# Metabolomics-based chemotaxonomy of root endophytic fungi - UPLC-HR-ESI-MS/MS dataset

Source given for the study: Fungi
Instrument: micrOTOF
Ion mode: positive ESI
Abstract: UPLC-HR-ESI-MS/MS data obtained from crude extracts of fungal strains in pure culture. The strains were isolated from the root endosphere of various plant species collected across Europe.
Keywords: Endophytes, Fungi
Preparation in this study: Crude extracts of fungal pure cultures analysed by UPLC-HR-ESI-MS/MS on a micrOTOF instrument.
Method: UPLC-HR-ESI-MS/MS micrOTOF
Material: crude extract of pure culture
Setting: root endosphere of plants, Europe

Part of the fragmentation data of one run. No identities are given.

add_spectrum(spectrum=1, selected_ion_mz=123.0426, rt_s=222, mz_array=[121.8512,121.8582,121.8652], intensity_array=[588,999,764])

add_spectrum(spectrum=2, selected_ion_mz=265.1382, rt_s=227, mz_array=[97.0610,105.0722,107.0802,108.0881,109.0941,119.0839,123.0811,125.0618,131.1062,143.0754], intensity_array=[239,521,999,229,349,550,378,349,339,239])

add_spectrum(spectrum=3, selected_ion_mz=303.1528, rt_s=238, mz_array=[95.0815,107.0802,107.0868,107.0934,123.0388,123.0459,141.0543,149.0543,187.0635,187.0722], intensity_array=[503,856,999,616,579,511,593,639,511,608])

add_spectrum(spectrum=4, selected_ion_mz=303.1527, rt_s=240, mz_array=[95.0815,95.0877,137.0700,149.0543,149.0621,149.0698,163.0615,163.0697,175.0330,175.0414], intensity_array=[607,553,507,938,999,569,522,645,530,599])

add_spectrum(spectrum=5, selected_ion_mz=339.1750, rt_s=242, mz_array=[107.0802,119.0839,123.0388,149.0543,161.0565,163.0615,165.0219,177.0470,187.0809,189.0492], intensity_array=[511,543,920,653,755,708,999,724,755,763])

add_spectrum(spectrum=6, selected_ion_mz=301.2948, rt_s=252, mz_array=[113.0631,123.0388,147.0452,149.0543,161.0565,173.0557,175.0330,175.0666,189.0492,243.0986], intensity_array=[379,423,737,576,722,379,999,663,948,350])

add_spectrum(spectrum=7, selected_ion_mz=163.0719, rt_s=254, mz_array=[117.9845,148.0403,148.0480,148.0558], intensity_array=[360,759,999,599])

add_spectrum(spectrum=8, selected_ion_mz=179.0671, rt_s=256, mz_array=[95.0443,95.0505,103.0573,105.0657,105.0787,109.0941,128.0985,133.0623], intensity_array=[413,304,999,782,869,521,717,565])

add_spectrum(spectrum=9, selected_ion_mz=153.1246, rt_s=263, mz_array=[125.1400,136.0829,136.0903,136.0977,136.1051], intensity_array=[242,303,878,999,484])

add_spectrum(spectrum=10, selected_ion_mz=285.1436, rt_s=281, mz_array=[95.0753,137.0552,138.0309,149.0621,154.0738,161.0565,163.0778,175.0666,189.0667,211.0763], intensity_array=[346,999,336,547,346,403,500,480,567,432])

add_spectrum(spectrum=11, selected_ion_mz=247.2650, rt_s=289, mz_array=[105.0657,117.0688,119.0839,121.0533,128.0554,129.0707,142.0744,142.0971,145.0955,159.1118], intensity_array=[763,556,584,547,754,575,999,905,594,726])

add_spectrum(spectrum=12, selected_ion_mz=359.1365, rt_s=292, mz_array=[96.0873,96.0936,176.0765,188.0725,189.0492,189.0580,189.0667,189.0754,189.0842,302.1328], intensity_array=[706,676,616,636,999,919,777,757,686,636])

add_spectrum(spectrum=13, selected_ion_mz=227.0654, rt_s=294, mz_array=[107.0802,108.0155,115.0504,116.9794,125.0334,125.8728,129.0780,133.0550,135.0108,147.0452], intensity_array=[726,863,954,726,726,613,840,885,545,999])

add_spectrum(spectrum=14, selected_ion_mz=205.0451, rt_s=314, mz_array=[96.0873,102.0412,102.0476,103.0444,103.0509,103.0573,121.0602,121.0672,148.0480,155.0607], intensity_array=[482,494,482,517,999,811,599,576,599,470])

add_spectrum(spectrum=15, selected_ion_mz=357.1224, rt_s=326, mz_array=[163.0696,164.0443,175.0330,185.0537,187.0722,188.0724,206.0593,217.0510,227.0632,233.0742], intensity_array=[606,598,999,714,865,616,589,571,856,580])

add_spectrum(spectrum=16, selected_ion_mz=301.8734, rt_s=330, mz_array=[105.0722,117.0687,149.0543,157.0678,161.0645,161.0887,175.0330,185.0623,187.0722,201.0486], intensity_array=[254,269,523,336,357,248,756,342,347,999])

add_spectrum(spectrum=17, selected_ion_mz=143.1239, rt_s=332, mz_array=[120.0143,120.0213,120.0283], intensity_array=[633,999,666])

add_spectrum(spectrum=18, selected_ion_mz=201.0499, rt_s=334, mz_array=[102.9671,103.0509,115.0504,117.0687,128.0554,131.0553,139.0550,142.0743,145.0573,157.0678], intensity_array=[333,359,999,745,359,473,307,368,359,473])

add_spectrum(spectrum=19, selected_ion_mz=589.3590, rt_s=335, mz_array=[99.0735,99.0798,242.1292,242.1391,253.1623,253.1724,253.1825,411.6625,411.6883,411.7657], intensity_array=[853,921,740,672,766,999,766,964,896,689])

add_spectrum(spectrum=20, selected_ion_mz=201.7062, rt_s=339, mz_array=[97.0484,97.0547,105.0657,119.0769,127.0297,142.0971,145.1032,160.0505,165.0300,169.1181], intensity_array=[599,539,999,519,420,639,400,480,519,539])

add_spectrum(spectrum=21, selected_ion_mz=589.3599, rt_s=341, mz_array=[209.1247,209.1339,252.0721,252.0822,268.1619,293.1809,332.1645,411.6625,411.6883,411.7656], intensity_array=[595,428,464,404,440,452,464,856,999,666])

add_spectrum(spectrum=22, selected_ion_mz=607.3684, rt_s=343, mz_array=[109.1007,163.0777,209.1247,277.1277,280.1491,322.2162,411.6625,411.6883,411.7656,423.2632], intensity_array=[290,439,999,383,390,723,992,879,595,319])

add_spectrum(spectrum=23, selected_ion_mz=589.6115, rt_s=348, mz_array=[181.1350,209.0972,209.1063,209.1155,209.1247,209.1339,244.1196,411.6625,411.6883,411.7656], intensity_array=[416,398,610,999,990,725,362,884,530,460])

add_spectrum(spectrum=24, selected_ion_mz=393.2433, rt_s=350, mz_array=[105.0722,151.0146,170.0527,170.0610,171.0978,171.1061,301.1620,301.1731,323.1517,323.1631], intensity_array=[866,799,777,866,821,999,821,999,821,888])

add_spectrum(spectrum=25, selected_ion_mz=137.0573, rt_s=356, mz_array=[120.0770,120.0839,120.0909,120.0978,125.0973], intensity_array=[571,999,749,285,285])

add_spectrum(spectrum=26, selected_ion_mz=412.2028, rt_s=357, mz_array=[110.0980,130.0104,147.1068,159.0237,159.1198,213.0740,213.0833,226.9579,257.1492,289.1711], intensity_array=[868,920,999,868,894,841,841,920,841,841])

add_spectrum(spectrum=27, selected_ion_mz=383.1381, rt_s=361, mz_array=[105.0722,107.0868,165.0464,191.0278,193.0433,194.0505,205.0486,209.1247,217.0322,229.0773], intensity_array=[341,401,427,709,563,529,982,658,444,999])

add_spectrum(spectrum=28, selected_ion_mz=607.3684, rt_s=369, mz_array=[181.1264,181.1350,209.1155,209.1247,265.1440,322.1934,322.2048,322.2162,411.6625,411.6883], intensity_array=[638,680,999,781,739,730,974,848,806,974])

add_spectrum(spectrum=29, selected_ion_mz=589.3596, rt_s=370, mz_array=[149.1241,171.0978,171.1061,323.2202,339.6606,339.6723,367.1153,411.6625,411.6883,411.7656], intensity_array=[279,333,287,279,302,294,279,681,999,527])

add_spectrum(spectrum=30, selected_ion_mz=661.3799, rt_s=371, mz_array=[322.1934,322.2048,350.2291,411.6625,411.6883,411.7656,649.8530,649.8854,649.9825,661.3824], intensity_array=[293,293,276,436,534,390,436,321,230,999])

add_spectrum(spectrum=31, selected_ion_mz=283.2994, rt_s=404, mz_array=[149.0155,149.0233,149.0310,149.0543,177.0469,177.0554,226.0499,227.0632,227.0727,265.1233], intensity_array=[810,999,560,304,574,607,331,364,324,324])

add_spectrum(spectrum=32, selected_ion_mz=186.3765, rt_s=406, mz_array=[102.0411,102.1246,103.1282,105.0396,115.0572,116.0539,128.0626,129.0563,139.0026,160.0585], intensity_array=[426,481,426,611,999,389,629,518,389,611])

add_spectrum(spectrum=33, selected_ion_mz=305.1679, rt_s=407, mz_array=[111.0396,147.0451,157.0598,159.0718,160.0585,169.0686,175.0330,175.0666,185.0623,203.0618], intensity_array=[290,328,999,394,311,377,987,336,883,477])

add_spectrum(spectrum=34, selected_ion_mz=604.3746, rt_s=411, mz_array=[97.0985,139.1074,139.1149,151.1161,163.1426,166.0842,193.1580,277.2123,411.6625,411.6883], intensity_array=[468,583,739,593,541,468,489,510,999,958])

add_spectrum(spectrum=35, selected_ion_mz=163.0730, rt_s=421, mz_array=[95.0876,95.0938,95.1000,95.1062,103.0508,107.0408,163.0696], intensity_array=[657,999,710,237,526,342,710])

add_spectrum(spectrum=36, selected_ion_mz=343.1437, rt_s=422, mz_array=[95.0814,95.0876,95.0938,139.1074,139.1149,149.0543,149.0620,214.0671,325.1183,325.1298], intensity_array=[841,999,683,859,981,964,911,736,894,999])

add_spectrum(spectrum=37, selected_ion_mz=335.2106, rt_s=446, mz_array=[95.0814,95.0876,107.0802,112.0860,151.1083,151.1161,169.0520,169.0603,187.0721,187.0808], intensity_array=[676,815,645,692,938,999,661,922,661,630])

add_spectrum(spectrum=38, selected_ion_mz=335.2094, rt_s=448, mz_array=[105.0461,105.0526,120.0839,175.0246,175.0330,175.0414,187.0634,187.0721,187.0808,189.0492], intensity_array=[922,833,525,884,973,666,794,999,538,615])

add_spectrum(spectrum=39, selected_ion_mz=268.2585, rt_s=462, mz_array=[98.9660,98.9723,98.9787,98.9850,161.0886,183.1062,187.0895,197.0969,197.1058,212.1202], intensity_array=[637,844,999,620,517,500,500,517,517,431])

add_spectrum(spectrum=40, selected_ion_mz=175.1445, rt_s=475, mz_array=[95.0814,95.0876,95.0938,115.0436,115.0504,115.0572,125.1115], intensity_array=[768,768,384,500,999,884,615])

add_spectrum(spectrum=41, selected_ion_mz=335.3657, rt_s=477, mz_array=[96.0873,96.0935,97.0985,97.1047,122.0966,123.0810,123.0881,157.0598,187.0634,187.0721], intensity_array=[999,838,793,646,632,676,720,632,823,970])

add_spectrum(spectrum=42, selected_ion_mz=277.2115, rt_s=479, mz_array=[95.0752,95.0814,105.0656,105.0721,107.0736,107.0802,107.0868,109.1006,109.1073,169.9367], intensity_array=[890,890,712,671,616,999,862,588,684,616])

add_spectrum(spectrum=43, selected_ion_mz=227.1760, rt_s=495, mz_array=[95.1000,95.1062,100.9279,100.9343,103.1347,103.1411,111.0061,111.0128,116.9657,165.0789], intensity_array=[818,726,999,818,908,696,757,787,969,818])

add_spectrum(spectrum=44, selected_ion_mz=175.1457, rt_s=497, mz_array=[104.0590,105.0721,143.0373], intensity_array=[999,646,735])

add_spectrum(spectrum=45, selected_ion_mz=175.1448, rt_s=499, mz_array=[96.0811,98.9723,98.9786,98.9850,104.0266,117.0550,117.0618,117.0687,126.9581,126.9653], intensity_array=[459,567,999,783,621,810,891,621,459,486])

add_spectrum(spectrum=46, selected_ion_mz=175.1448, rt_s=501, mz_array=[100.0874,100.0938,100.1002,103.0508,105.0656,111.0864,116.1018,121.9423,132.0897], intensity_array=[599,699,420,799,999,579,460,460,500])

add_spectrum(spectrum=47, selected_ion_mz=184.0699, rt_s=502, mz_array=[102.1245,103.1411,115.0436,145.0955], intensity_array=[999,197,102,121])

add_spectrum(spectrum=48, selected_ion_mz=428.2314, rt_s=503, mz_array=[102.1181,102.1245,102.1310,188.1072,196.9988,246.1779,410.2205,411.6624,411.6882,411.7655], intensity_array=[348,490,330,321,357,330,339,749,999,428])

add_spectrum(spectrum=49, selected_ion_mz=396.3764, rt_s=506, mz_array=[102.1245,135.1067,154.0816,162.0493,175.1254,190.0459,241.1813,247.0656,262.1328,287.0044], intensity_array=[999,331,216,196,364,236,182,230,189,236])

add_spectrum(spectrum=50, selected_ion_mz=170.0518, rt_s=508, mz_array=[95.0752,95.0814,95.0876,105.0656,119.0838,131.0770,140.1280], intensity_array=[520,770,520,708,999,500,583])

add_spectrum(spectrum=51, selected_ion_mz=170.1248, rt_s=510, mz_array=[95.0814,95.0876,95.0938,104.0785,105.0656,106.0378,117.0412,117.0618,119.0838,131.1061], intensity_array=[260,243,134,319,999,243,193,143,176,227])

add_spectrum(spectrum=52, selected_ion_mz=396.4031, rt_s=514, mz_array=[105.0396,135.0697,171.1310,185.1227,192.0210,210.0165,227.0631,262.1328,296.0150,333.1954], intensity_array=[592,481,611,518,999,500,500,481,611,759])

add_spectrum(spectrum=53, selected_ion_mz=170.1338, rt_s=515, mz_array=[105.0721,111.0797,119.0838,140.0302,140.0528], intensity_array=[999,724,575,624,674])

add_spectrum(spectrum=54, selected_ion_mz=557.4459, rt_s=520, mz_array=[97.0985,109.1006,175.1506,187.1416,189.1627,279.1825,331.2622,411.6624,411.6882,411.7655], intensity_array=[541,683,641,657,666,666,608,999,566,599])

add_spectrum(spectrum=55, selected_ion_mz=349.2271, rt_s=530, mz_array=[97.0859,105.0721,105.0786,117.0687,121.0672,121.0951,121.1021,121.1091,125.0973,172.1211], intensity_array=[655,827,586,620,603,844,999,586,740,655])

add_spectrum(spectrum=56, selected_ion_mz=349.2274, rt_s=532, mz_array=[102.1245,108.0881,110.0979,119.0838,121.1021,123.1092,131.0480,132.0970,161.0806,177.1568], intensity_array=[348,999,521,640,369,456,358,510,576,413])

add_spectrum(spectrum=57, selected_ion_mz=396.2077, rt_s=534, mz_array=[97.0922,97.0985,102.1181,121.0602,123.0458,133.0696,158.0081,159.0877,177.1652,190.0284], intensity_array=[411,543,558,999,441,455,426,529,485,573])

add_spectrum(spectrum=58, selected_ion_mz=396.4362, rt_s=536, mz_array=[96.0873,102.1181,102.1245,102.1310,121.0532,121.0602,121.0672,121.0742,122.0755,176.1522], intensity_array=[260,422,605,415,640,999,753,345,267,310])

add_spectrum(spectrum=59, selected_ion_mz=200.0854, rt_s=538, mz_array=[95.0319,95.0381,95.0443,98.0583,98.0646,107.0276,107.0342,107.0408,110.9994,111.0061], intensity_array=[515,999,818,666,515,636,818,515,545,636])

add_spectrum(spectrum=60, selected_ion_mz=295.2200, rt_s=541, mz_array=[95.0381,95.0443,95.0505,95.0566,95.0814,95.0876,105.0656,107.0868,119.0838,119.0907], intensity_array=[497,999,994,545,449,535,473,478,607,559])

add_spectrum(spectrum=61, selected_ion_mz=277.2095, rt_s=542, mz_array=[95.0752,95.0814,95.0876,103.1282,105.0721,121.0392,130.0031,142.0819,149.0232,199.9604], intensity_array=[346,524,475,317,336,317,297,297,999,307])

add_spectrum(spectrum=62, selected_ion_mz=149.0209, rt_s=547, mz_array=[140.0828], intensity_array=[999])

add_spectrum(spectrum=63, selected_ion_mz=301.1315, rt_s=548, mz_array=[98.0520,98.0583,103.1282,103.1346,107.0868,129.0851,129.0923,131.0334,143.0753,176.1270], intensity_array=[849,849,924,749,699,874,949,774,799,999])

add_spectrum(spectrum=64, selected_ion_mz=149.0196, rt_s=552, mz_array=[125.0973,125.1115], intensity_array=[999,999])

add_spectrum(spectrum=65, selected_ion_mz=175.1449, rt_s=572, mz_array=[102.1245,114.0919,116.0608,130.0683,131.8562], intensity_array=[574,553,999,383,574])

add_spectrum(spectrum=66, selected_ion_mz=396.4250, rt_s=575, mz_array=[122.0685,176.1438,182.1449,190.0372,191.0453,192.0210,203.1794,359.3203,366.1909,393.2780], intensity_array=[509,563,454,400,472,944,636,436,999,836])

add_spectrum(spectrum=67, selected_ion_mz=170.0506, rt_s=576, mz_array=[95.0752,95.0814,103.0573,104.0590,105.0396,105.0656,107.0868,115.0572,119.0838,132.0897], intensity_array=[318,333,651,848,409,999,394,484,651,590])

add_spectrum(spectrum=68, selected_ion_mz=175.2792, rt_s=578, mz_array=[95.0752,95.0814,95.0876,95.0938,103.0508,104.0590,105.0656,107.0868,117.0687,148.1484], intensity_array=[180,347,329,161,323,335,999,168,377,174])

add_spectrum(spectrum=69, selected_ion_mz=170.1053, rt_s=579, mz_array=[100.0620,100.0684,100.0747,100.0811,105.0656,117.0756,118.0741,131.0843,140.0302,155.8842], intensity_array=[407,999,925,407,777,777,851,777,925,444])

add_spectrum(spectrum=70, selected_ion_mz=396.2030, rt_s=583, mz_array=[102.1245,102.1309,105.0656,108.0814,108.0880,145.0955,159.1118,159.1198,160.1228,170.0609], intensity_array=[878,848,863,833,999,757,787,833,651,726])

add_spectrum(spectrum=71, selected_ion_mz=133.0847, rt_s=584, mz_array=[125.0973], intensity_array=[999])

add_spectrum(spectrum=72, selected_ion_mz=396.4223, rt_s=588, mz_array=[121.1021,159.1118,160.9758,166.0432,176.1522,192.0122,228.0499,235.1439,237.1544,288.0813], intensity_array=[630,673,652,912,739,652,999,608,652,652])

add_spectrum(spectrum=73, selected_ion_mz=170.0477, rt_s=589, mz_array=[117.0756,120.0700,125.0973,128.0481,155.8842,155.9001], intensity_array=[999,861,413,689,276,276])

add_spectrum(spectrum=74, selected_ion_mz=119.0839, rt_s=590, mz_array=[118.7721,118.7791], intensity_array=[999,785])

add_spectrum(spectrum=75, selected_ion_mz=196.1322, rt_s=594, mz_array=[107.0473,108.0484,125.0973], intensity_array=[999,446,170])

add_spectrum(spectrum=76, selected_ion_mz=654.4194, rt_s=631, mz_array=[186.1524,196.1262,210.1453,214.1321,228.1650,314.1952,411.6623,411.6881,411.7654,649.8851], intensity_array=[826,448,999,448,314,468,461,666,563,461])

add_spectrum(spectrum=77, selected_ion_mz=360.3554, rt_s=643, mz_array=[255.2278,255.2379,268.1514,268.1617,268.2762,268.2866,268.2970,268.3074,268.3178,360.3564], intensity_array=[315,304,234,205,461,847,999,748,391,275])

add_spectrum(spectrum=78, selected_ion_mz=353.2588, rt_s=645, mz_array=[95.0814,95.0876,95.1062,96.0810,96.0873,96.0935,102.1245,102.1309,135.1066,135.1140], intensity_array=[686,656,462,969,999,507,552,492,567,656])

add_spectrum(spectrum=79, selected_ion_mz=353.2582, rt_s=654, mz_array=[95.0814,95.0876,97.0922,97.0984,97.1047,109.0940,109.1006,109.1072,110.0979,110.1046], intensity_array=[416,379,481,620,370,647,999,721,481,444])

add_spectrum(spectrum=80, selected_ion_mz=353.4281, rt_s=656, mz_array=[95.0690,95.0752,95.0814,95.0876,95.0938,96.0810,96.0873,110.0979,110.1046,123.1233], intensity_array=[446,793,999,679,326,486,526,553,486,340])

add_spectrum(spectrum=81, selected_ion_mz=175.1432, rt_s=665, mz_array=[102.1181,103.0573,105.0721], intensity_array=[604,697,999])

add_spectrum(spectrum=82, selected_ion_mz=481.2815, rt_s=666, mz_array=[157.0916,355.2028,355.2148,355.2267,411.6623,411.6881,411.7654,479.3635,479.3773,481.2843], intensity_array=[398,428,560,387,652,816,612,438,500,999])

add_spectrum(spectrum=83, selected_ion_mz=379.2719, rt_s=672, mz_array=[95.0814,95.0876,109.0940,109.1006,109.1072,119.0769,119.0838,157.0916,251.1754,253.2026], intensity_array=[655,604,604,999,772,537,655,655,604,571])

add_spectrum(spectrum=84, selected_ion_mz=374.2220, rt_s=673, mz_array=[95.0752,95.0814,95.0876,107.0867,109.0940,119.0838,121.1021,152.0387,170.0443,175.1422], intensity_array=[655,999,906,453,524,764,660,470,606,677])

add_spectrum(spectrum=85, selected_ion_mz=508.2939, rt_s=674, mz_array=[133.0769,133.0842,133.0915,133.0988,149.1318,157.0916,173.0305,411.6623,411.6881,411.7654], intensity_array=[691,999,701,313,268,239,239,696,577,338])

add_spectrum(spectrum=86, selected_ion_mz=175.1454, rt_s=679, mz_array=[97.0671,97.0734,97.0797,97.0859,125.1541,142.0743,142.0818,142.0894], intensity_array=[481,962,814,370,296,703,999,592])

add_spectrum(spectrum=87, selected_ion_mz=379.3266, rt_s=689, mz_array=[97.0984,97.1047,105.0721,107.0802,117.0687,123.1092,131.0843,145.0954,157.0916,159.1198], intensity_array=[587,396,460,626,690,642,658,928,579,999])

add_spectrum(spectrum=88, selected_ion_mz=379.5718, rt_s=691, mz_array=[95.0814,95.0876,95.0938,105.0656,117.0687,131.0770,145.1031,157.0916,159.1117,251.1653], intensity_array=[405,497,330,481,373,362,713,335,999,405])

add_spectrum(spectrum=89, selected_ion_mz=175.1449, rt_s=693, mz_array=[100.0684,100.0747,100.0811,105.0591,105.0656,105.0721,140.0678], intensity_array=[565,739,391,565,999,782,348])

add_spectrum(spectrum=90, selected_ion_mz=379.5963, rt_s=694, mz_array=[105.0591,105.0656,105.0721,121.1161,122.0966,122.1036,122.1106,135.1140,171.1060,171.1143], intensity_array=[482,740,470,494,823,999,529,470,599,517])

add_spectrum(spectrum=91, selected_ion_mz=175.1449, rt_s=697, mz_array=[125.0973,172.0628,172.0711,172.0794,172.0878], intensity_array=[276,551,999,758,310])

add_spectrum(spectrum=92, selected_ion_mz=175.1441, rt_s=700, mz_array=[95.0752,95.0814,100.0747,103.0637,103.0701,103.0766,106.0574,106.0639,160.9838,160.9919], intensity_array=[533,566,400,799,999,566,500,433,466,633])

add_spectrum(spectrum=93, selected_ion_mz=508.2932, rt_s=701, mz_array=[102.1181,102.1245,102.1309,209.1246,396.1800,396.1927,396.2053,411.6623,411.6880,411.7654], intensity_array=[458,635,406,416,510,708,718,999,999,666])

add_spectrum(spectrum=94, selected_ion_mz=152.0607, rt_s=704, mz_array=[140.0678], intensity_array=[999])

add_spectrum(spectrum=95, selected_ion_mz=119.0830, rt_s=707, mz_array=[110.9726], intensity_array=[999])

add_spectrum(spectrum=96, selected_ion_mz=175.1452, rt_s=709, mz_array=[102.1181,104.0590,105.0656,117.0618,129.0562,131.0770], intensity_array=[482,362,999,448,534,465])

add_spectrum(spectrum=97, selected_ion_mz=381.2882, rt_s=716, mz_array=[97.0984,102.1181,102.1245,102.1309,102.1373,109.0940,109.1006,109.1072,110.1112,110.1179], intensity_array=[447,776,999,928,576,764,928,529,411,411])

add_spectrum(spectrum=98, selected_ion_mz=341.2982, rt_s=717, mz_array=[95.0752,95.0814,95.0876,95.0938,97.0922,97.0984,102.1373,109.0940,109.1006,192.9637], intensity_array=[378,907,999,663,302,420,344,428,437,395])

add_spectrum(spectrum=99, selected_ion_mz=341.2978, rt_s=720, mz_array=[95.0752,95.0814,95.0876,95.0938,97.0984,99.0671,102.1181,102.1245,103.0701,109.1006], intensity_array=[472,938,999,675,304,290,486,486,358,290])

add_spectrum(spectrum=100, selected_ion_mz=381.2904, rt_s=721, mz_array=[95.0814,95.0876,95.0938,97.1047,97.1109,102.1181,102.1245,102.1309,111.1065,111.1132], intensity_array=[749,916,666,773,654,571,999,749,547,606])
